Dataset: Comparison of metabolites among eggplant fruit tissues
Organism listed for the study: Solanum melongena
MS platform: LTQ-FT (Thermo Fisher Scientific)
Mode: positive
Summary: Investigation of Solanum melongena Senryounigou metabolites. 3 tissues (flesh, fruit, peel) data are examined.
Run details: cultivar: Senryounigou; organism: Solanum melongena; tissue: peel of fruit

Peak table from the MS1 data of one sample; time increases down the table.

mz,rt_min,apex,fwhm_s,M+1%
1123.324,56.01,4.9e2,33,-
724.492,56.06,7.4e2,59,-
308.001,56.06,7.2e2,38,-
236.180,56.06,3.8e2,35,-
716.523,56.10,1.2e3,27,-
772.595,56.10,1.0e3,24,-
1123.435,56.10,7.4e2,97,67
561.790,56.10,6.1e2,82,-
1139.697,56.15,2.5e3,85,-
561.831,56.15,7.8e2,79,-
1141.618,56.15,7.7e2,104,-
1125.516,56.15,7.3e2,94,-
703.510,56.15,4.7e2,44,-
569.850,56.15,4.6e2,24,-
1124.868,56.15,4.5e2,68,-
1120.697,56.20,8.0e2,36,-
872.629,56.20,5.0e2,65,-
561.801,56.20,4.3e2,33,-
1123.737,56.25,2.8e3,64,-
236.184,56.25,1.2e3,12,-
962.678,56.25,1.1e3,24,-
871.600,56.25,8.6e2,44,-
1118.855,56.25,5.2e2,27,-
1102.583,56.25,5.1e2,36,-
379.038,56.31,1.6e3,12,-
1134.710,56.31,7.3e2,33,-
380.042,56.36,6.9e2,88,-
1133.582,56.36,4.7e2,21,-
551.395,56.41,9.0e2,17,-
1123.475,56.41,7.5e2,91,-
1125.595,56.41,5.9e2,68,-
567.420,56.45,2.8e3,27,33
309.998,56.45,7.6e2,44,-
871.625,56.45,7.1e2,41,-
561.843,56.45,6.1e2,21,-
585.431,56.50,2.1e3,17,40
551.413,56.50,9.9e2,17,-
601.425,56.50,9.7e2,17,-
871.525,56.50,8.8e2,94,-
1125.789,56.50,6.0e2,70,-
1133.882,56.50,4.1e2,24,-
641.440,56.55,8.1e2,17,-
714.518,56.60,2.4e3,26,-
1133.792,56.60,1.9e3,32,-
715.574,56.60,1.0e3,23,-
1140.702,56.65,3.6e3,81,45
1135.751,56.65,2.7e3,17,-
1132.830,56.65,2.7e3,11,80
1132.662,56.65,1.8e3,29,-
1494.471,56.65,1.4e3,20,-
715.590,56.69,7.8e2,25,-
379.031,56.69,7.1e2,17,-
714.605,56.69,6.7e2,32,-
